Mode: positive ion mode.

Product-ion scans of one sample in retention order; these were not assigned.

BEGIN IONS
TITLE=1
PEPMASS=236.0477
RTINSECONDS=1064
78.999 7
90.947 7
106.996 7
114.982 7
117.958 8
118.981 7
120.959 7
123.946 7
125.004 24
131.978 8
132.963 8
134.974 7
135.991 9
136.102 7
136.954 16
148.016 7
152.996 9
153.950 7
153.960 9
158.973 32
160.955 9
165.032 8
167.971 11
174.991 8
175.013 19
176.985 100
177.005 17
177.983 17
193.028 21
193.989 8
195.012 9
195.982 13
196.898 7
197.011 7
213.899 8
219.032 8
END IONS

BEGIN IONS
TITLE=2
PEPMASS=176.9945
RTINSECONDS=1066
72.941 23
84.935 22
89.978 21
93.945 10
101.028 30
106.144 11
106.994 100
116.017 9
116.961 27
118.084 28
120.954 35
121.040 16
125.003 28
132.998 100
133.012 25
136.075 30
136.955 20
136.988 25
137.041 16
148.991 30
149.989 52
150.997 39
156.966 17
END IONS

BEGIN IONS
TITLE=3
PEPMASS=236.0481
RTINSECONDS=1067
72.936 10
79.013 10
89.974 11
90.947 10
101.972 12
106.991 15
114.984 18
117.961 9
122.971 11
125.003 27
130.995 19
131.973 9
131.985 10
134.975 16
136.952 29
136.961 10
149.985 21
153.955 37
154.964 11
158.975 55
162.968 12
164.987 12
169.000 10
170.173 12
175.018 67
175.033 12
176.985 100
177.054 12
177.991 19
178.985 12
179.000 32
191.041 10
193.029 22
194.996 63
197.001 10
204.950 11
END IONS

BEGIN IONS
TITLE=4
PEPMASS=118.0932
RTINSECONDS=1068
72.939 80
87.005 80
91.090 31
99.947 74
100.073 86
111.987 66
112.003 83
112.047 91
113.962 80
114.964 100
END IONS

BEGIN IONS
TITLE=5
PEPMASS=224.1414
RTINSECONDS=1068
79.055 8
91.055 71
91.066 11
92.056 14
92.070 10
93.070 39
93.888 4
94.120 4
103.053 9
104.060 9
117.959 6
118.944 11
119.046 7
119.953 8
120.055 8
121.066 64
121.874 9
125.001 10
131.973 7
136.054 9
138.072 10
164.945 4
165.057 100
166.058 9
169.044 9
172.950 8
183.917 7
185.980 6
198.896 8
206.944 8
209.011 13
END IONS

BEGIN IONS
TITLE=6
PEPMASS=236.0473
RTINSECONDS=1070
89.942 12
106.988 10
107.943 24
114.984 13
116.976 14
118.940 22
125.004 74
127.008 13
132.995 11
133.955 10
134.972 11
135.965 57
136.955 32
136.986 15
138.966 12
147.975 16
148.990 26
153.979 13
154.966 11
154.985 11
158.975 49
158.986 24
162.033 12
165.920 13
166.034 11
175.013 12
176.984 100
176.997 21
177.994 30
179.003 12
189.864 13
193.027 25
194.996 21
206.940 13
219.032 11
220.050 13
END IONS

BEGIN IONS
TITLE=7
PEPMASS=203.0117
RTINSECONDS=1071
72.940 22
84.961 47
95.047 22
100.974 24
108.955 20
113.963 43
116.964 47
118.944 76
118.954 45
120.960 48
120.981 21
131.946 25
131.978 23
132.974 21
133.005 25
134.978 26
135.958 28
136.952 47
136.984 24
147.971 58
148.962 35
148.983 25
148.991 24
152.985 25
154.964 25
158.974 45
160.975 50
160.986 22
162.993 23
163.970 25
165.038 21
165.989 25
175.976 50
176.982 100
179.957 22
200.005 22
END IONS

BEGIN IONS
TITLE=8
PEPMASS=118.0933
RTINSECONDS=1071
88.078 23
89.936 37
93.860 32
99.954 36
100.102 12
103.941 37
105.039 77
110.056 17
111.980 51
113.961 100
114.029 44
115.964 25
END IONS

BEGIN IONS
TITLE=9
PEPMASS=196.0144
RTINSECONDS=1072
88.953 7
89.056 14
97.939 13
102.993 5
103.033 11
106.969 7
107.050 40
109.045 14
122.873 9
130.995 10
135.044 100
135.072 12
135.163 10
136.988 10
138.064 19
140.947 7
140.956 8
143.974 10
152.996 9
154.001 12
172.988 15
176.121 13
176.973 8
178.087 14
186.965 13
194.121 32
END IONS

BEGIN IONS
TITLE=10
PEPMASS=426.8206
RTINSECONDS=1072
136.068 100
136.081 29
158.969 22
176.981 27
184.931 25
190.910 26
197.889 42
208.885 46
214.908 23
216.029 27
226.897 40
254.901 45
256.933 25
260.857 25
268.959 24
269.856 27
287.830 22
294.816 23
296.804 23
298.888 27
304.870 26
317.890 24
321.986 22
326.864 35
330.817 24
334.891 31
336.794 42
336.808 37
346.815 27
353.918 26
354.812 61
364.815 25
366.785 29
368.932 35
402.814 27
408.929 40
END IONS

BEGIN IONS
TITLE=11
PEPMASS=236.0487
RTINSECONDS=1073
90.948 7
90.958 7
97.008 10
105.068 7
116.959 8
125.001 30
125.013 9
129.953 7
131.992 7
132.994 13
133.998 7
134.972 15
135.947 14
136.956 14
136.993 8
148.987 16
153.957 21
156.062 7
158.975 13
163.980 12
165.034 13
167.973 8
174.032 7
175.031 15
176.985 100
177.020 8
178.025 7
179.003 21
191.988 10
192.984 8
193.048 8
193.985 7
194.999 28
211.965 7
213.995 7
218.914 10
END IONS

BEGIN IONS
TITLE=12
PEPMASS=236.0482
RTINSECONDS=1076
72.937 7
74.935 5
90.947 5
97.022 6
102.951 7
106.994 15
107.950 9
108.912 6
125.004 19
131.966 9
131.978 6
134.992 7
135.968 11
136.952 10
144.955 6
152.999 15
153.982 5
157.963 6
158.975 10
159.119 7
163.976 8
165.042 7
165.087 6
175.021 6
176.985 100
177.011 12
177.989 5
179.003 5
193.028 16
193.987 8
194.995 12
195.011 8
197.012 11
202.997 5
219.027 5
229.930 7
END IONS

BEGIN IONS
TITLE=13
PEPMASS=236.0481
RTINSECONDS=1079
91.056 9
96.937 9
106.993 8
118.942 10
118.979 12
125.000 47
130.978 8
135.947 10
135.975 16
136.952 14
136.993 12
147.965 8
148.989 25
152.930 9
152.994 12
153.952 14
158.990 9
159.968 8
165.028 10
167.010 17
175.023 9
176.971 16
176.983 100
176.994 16
177.089 15
177.866 9
177.984 18
178.993 20
184.958 10
189.883 10
193.025 8
193.993 10
194.996 32
201.007 8
206.933 10
233.033 9
END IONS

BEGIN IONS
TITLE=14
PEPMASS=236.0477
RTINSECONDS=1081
100.966 14
101.891 6
106.995 15
107.004 7
117.964 8
118.949 7
125.003 9
130.975 15
131.996 9
132.979 6
132.990 13
135.945 21
135.974 8
136.955 6
152.996 23
153.956 8
158.986 9
162.973 7
162.991 7
175.018 32
175.031 9
175.976 6
176.984 100
177.980 13
179.996 7
180.979 8
188.927 7
193.032 28
193.056 7
194.980 9
195.006 13
195.020 8
195.928 7
195.990 8
204.932 8
210.994 6
END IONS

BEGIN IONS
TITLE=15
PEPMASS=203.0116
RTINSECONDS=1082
87.045 23
88.971 30
102.943 21
102.973 24
113.964 19
117.983 19
118.943 100
121.953 18
130.974 26
131.975 24
132.958 27
132.997 33
134.953 19
134.974 21
134.985 19
136.986 22
137.000 20
137.971 18
141.959 20
142.058 23
148.990 44
149.959 19
150.975 23
150.993 32
159.962 19
161.012 36
164.973 27
165.034 20
170.043 21
177.954 24
177.989 28
178.976 18
182.916 24
185.042 19
194.997 19
199.999 20
END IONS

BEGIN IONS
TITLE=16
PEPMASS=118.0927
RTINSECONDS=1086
78.101 18
82.065 46
106.940 52
111.143 27
113.067 21
113.964 100
114.984 45
115.960 50
END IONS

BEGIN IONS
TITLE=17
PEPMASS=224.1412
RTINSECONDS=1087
79.052 8
90.947 8
91.027 5
91.056 37
93.069 95
93.102 8
103.049 16
103.066 10
104.057 12
105.069 9
107.918 10
116.981 10
118.064 8
120.065 4
121.065 60
122.073 8
131.990 4
134.986 8
135.050 9
144.979 7
154.987 8
156.058 6
158.026 10
164.810 4
165.057 100
165.103 4
166.064 27
178.152 6
186.933 6
214.119 4
222.110 19
END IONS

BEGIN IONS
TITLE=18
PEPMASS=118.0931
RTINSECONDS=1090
97.059 48
102.057 90
105.936 100
113.964 71
END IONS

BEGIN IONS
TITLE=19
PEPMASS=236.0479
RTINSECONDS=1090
91.055 18
98.103 15
106.993 28
114.984 14
120.963 18
125.004 100
130.986 39
132.970 18
135.947 72
136.950 33
146.973 16
147.021 22
148.988 39
149.957 14
150.960 14
152.994 14
153.958 30
158.972 16
164.007 17
171.963 19
175.017 14
176.984 93
177.069 15
177.991 40
178.040 19
179.000 23
180.981 14
184.929 19
188.929 16
193.029 14
193.044 20
193.076 15
198.961 16
200.996 19
211.925 16
214.016 14
END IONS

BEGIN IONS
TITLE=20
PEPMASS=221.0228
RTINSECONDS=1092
89.939 13
89.968 14
90.049 17
101.979 16
103.949 15
107.954 19
108.093 26
113.965 21
118.044 18
118.063 13
118.943 78
125.001 14
130.979 16
132.972 14
133.087 16
135.945 45
136.951 100
137.066 15
146.965 17
153.004 18
153.957 51
154.960 36
156.115 16
158.969 16
159.941 18
160.034 24
162.975 15
163.964 17
164.985 16
176.985 27
177.976 14
178.989 18
178.999 35
196.014 15
201.997 16
203.954 24
END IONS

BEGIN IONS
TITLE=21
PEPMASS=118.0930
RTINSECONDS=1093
89.942 60
98.947 23
102.951 77
105.038 100
111.982 42
113.962 100
114.031 15
END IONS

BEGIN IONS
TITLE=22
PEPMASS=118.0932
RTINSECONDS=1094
99.947 86
105.015 100
112.980 73
113.960 65
END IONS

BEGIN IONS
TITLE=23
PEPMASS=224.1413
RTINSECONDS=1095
77.039 28
79.056 13
91.054 65
91.071 19
92.067 16
93.070 65
103.052 15
108.863 7
116.972 11
119.048 16
121.065 94
125.106 5
132.166 6
132.961 16
149.025 14
150.032 11
150.979 12
151.026 15
152.996 14
155.973 22
158.909 14
159.945 14
163.083 13
165.057 100
165.071 14
165.081 16
169.142 7
173.917 16
178.970 14
187.971 10
206.962 17
207.945 14
219.873 10
222.115 10
END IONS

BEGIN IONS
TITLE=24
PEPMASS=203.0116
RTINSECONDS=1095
79.055 14
84.961 14
87.987 16
88.929 14
88.973 16
97.939 12
102.950 27
105.934 12
107.948 11
108.959 24
113.964 34
116.974 14
116.989 10
117.007 10
118.038 14
118.941 36
118.954 9
131.973 15
132.972 12
133.000 12
134.951 15
134.960 11
136.949 100
141.959 15
142.979 9
148.001 14
148.993 12
152.032 15
152.979 11
159.974 14
161.006 17
167.002 17
176.983 12
177.980 19
181.987 14
196.981 14
END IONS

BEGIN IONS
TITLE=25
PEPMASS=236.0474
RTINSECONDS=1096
88.966 11
97.006 12
100.983 15
106.992 19
118.940 27
120.082 13
120.958 11
122.966 11
125.004 57
130.978 14
132.998 30
135.008 15
135.944 15
135.988 11
136.952 23
144.959 15
148.991 14
149.980 17
153.000 10
153.960 13
157.008 16
158.974 10
160.918 13
165.034 10
175.023 25
175.033 21
176.985 100
178.974 14
180.094 12
190.997 14
193.018 16
193.034 19
193.052 13
195.027 12
202.135 14
228.919 17
END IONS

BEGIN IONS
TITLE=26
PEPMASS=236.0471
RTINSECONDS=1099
88.966 12
97.011 10
97.070 9
103.060 10
106.991 22
107.008 15
117.937 23
117.981 11
125.006 38
125.962 13
135.974 12
136.950 20
139.016 12
143.015 12
145.965 12
148.978 10
150.932 10
152.987 10
152.997 49
153.955 32
155.004 11
171.973 9
174.004 12
175.015 29
175.976 9
176.984 100
177.014 12
177.984 11
178.982 14
188.937 12
190.963 9
195.037 10
200.003 11
211.943 19
223.921 10
229.951 12
END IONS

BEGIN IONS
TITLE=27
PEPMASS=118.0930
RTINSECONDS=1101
87.008 97
88.014 100
90.941 69
90.949 62
96.032 80
104.872 26
108.916 51
108.955 62
111.974 46
113.970 44
END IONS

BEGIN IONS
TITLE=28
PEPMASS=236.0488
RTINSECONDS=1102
102.948 12
106.992 23
111.057 11
125.003 24
125.024 11
126.003 14
130.999 12
132.993 14
135.968 36
136.955 14
148.965 11
148.984 21
149.967 13
151.960 10
152.998 69
153.973 11
154.005 14
159.980 15
161.988 10
165.034 29
165.063 16
175.018 37
176.984 100
176.996 27
178.003 18
178.019 10
178.060 14
178.987 13
179.040 14
193.025 13
193.037 16
195.003 14
200.001 11
203.008 10
211.985 15
234.238 14
END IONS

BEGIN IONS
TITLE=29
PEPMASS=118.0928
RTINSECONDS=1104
75.906 33
90.113 19
90.954 39
96.008 44
100.931 33
105.041 100
107.954 72
111.893 22
113.962 89
END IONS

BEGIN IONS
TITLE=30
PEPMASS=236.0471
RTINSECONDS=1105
78.998 17
91.057 12
102.976 13
106.991 40
107.948 11
118.941 16
118.964 12
123.965 12
125.000 15
128.951 16
130.978 34
135.966 13
143.002 14
145.965 12
149.016 12
149.961 12
152.994 28
153.953 26
158.967 14
161.986 14
163.007 12
164.967 14
175.017 18
175.033 13
176.982 100
177.002 26
177.022 12
177.956 14
178.142 16
183.956 14
193.025 20
194.993 28
195.042 20
196.037 14
212.953 14
228.942 16
END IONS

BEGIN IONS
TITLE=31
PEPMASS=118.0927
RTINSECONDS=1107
88.999 24
96.006 71
98.879 39
99.958 61
105.038 100
111.969 71
113.962 56
114.981 63
115.009 49
END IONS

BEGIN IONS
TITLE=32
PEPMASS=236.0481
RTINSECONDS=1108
88.978 16
89.963 27
97.008 18
100.966 29
106.992 44
107.954 21
114.986 18
116.979 20
125.000 100
127.008 17
130.979 19
131.084 20
132.988 18
132.998 19
133.064 18
136.957 16
153.163 25
156.989 22
158.969 72
162.969 30
175.019 59
176.985 87
177.005 21
177.046 21
178.964 21
178.999 16
179.073 21
188.921 17
190.999 18
193.029 64
194.998 25
195.044 47
197.014 17
211.942 31
220.887 18
230.093 17
END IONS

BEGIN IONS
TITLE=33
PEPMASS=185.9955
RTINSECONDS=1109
84.962 27
90.948 25
98.949 6
104.099 20
104.953 22
113.969 20
114.958 17
116.974 100
118.059 9
118.967 20
125.960 23
127.973 17
132.969 38
137.982 18
139.971 20
146.963 31
146.975 17
148.967 28
148.976 20
150.967 23
151.956 26
END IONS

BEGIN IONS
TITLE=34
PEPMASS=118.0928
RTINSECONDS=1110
80.944 77
107.015 100
109.849 47
111.980 82
END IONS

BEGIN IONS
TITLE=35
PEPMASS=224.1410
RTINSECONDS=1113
91.054 32
93.062 32
93.071 76
95.013 10
95.092 16
95.110 9
102.949 13
103.071 22
111.987 12
119.048 59
121.065 36
121.075 37
125.003 20
135.040 16
146.050 16
149.025 16
152.981 20
164.111 12
165.048 100
165.058 91
202.078 8
204.882 15
212.951 23
222.115 14
END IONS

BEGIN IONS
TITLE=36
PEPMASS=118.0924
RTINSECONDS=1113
72.935 51
87.006 97
89.927 76
108.037 100
110.985 81
113.964 62
END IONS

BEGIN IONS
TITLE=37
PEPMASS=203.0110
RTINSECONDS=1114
84.960 100
90.948 25
102.948 39
107.953 14
108.960 23
113.970 20
118.941 16
123.082 20
130.972 30
131.975 19
132.101 13
132.143 10
132.966 24
132.977 26
136.952 65
143.002 18
147.979 27
148.965 29
148.978 28
148.993 24
149.991 24
159.032 15
159.971 89
160.046 11
161.068 15
162.966 46
164.951 13
164.993 18
177.983 47
181.952 20
184.919 22
193.991 14
END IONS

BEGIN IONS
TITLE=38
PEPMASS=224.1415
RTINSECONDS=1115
79.055 12
84.959 3
85.027 12
90.995 8
91.053 82
91.069 16
92.056 8
93.070 70
98.987 5
102.047 11
107.051 8
119.056 5
121.067 53
121.102 8
122.070 11
165.056 100
165.080 23
166.060 6
167.951 12
168.191 4
178.127 19
197.252 9
198.900 8
222.110 11
222.124 9
END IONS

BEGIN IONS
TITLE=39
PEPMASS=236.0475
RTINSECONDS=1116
90.949 28
90.963 16
102.957 13
105.955 17
106.992 21
117.957 22
124.996 19
125.008 25
131.083 20
132.997 19
134.985 23
136.953 26
147.014 16
147.097 13
148.031 13
148.990 16
153.000 29
153.009 17
153.954 44
156.979 14
158.853 13
158.976 28
159.980 13
159.991 13
160.961 14
165.032 30
173.929 13
176.986 100
177.984 14
193.037 17
193.987 17
194.982 19
194.994 21
201.113 19
205.013 13
208.036 13
END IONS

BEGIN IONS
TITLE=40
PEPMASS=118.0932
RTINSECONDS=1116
84.039 18
102.092 38
103.064 39
105.084 23
105.140 54
107.061 20
110.061 45
113.926 16
113.964 100
END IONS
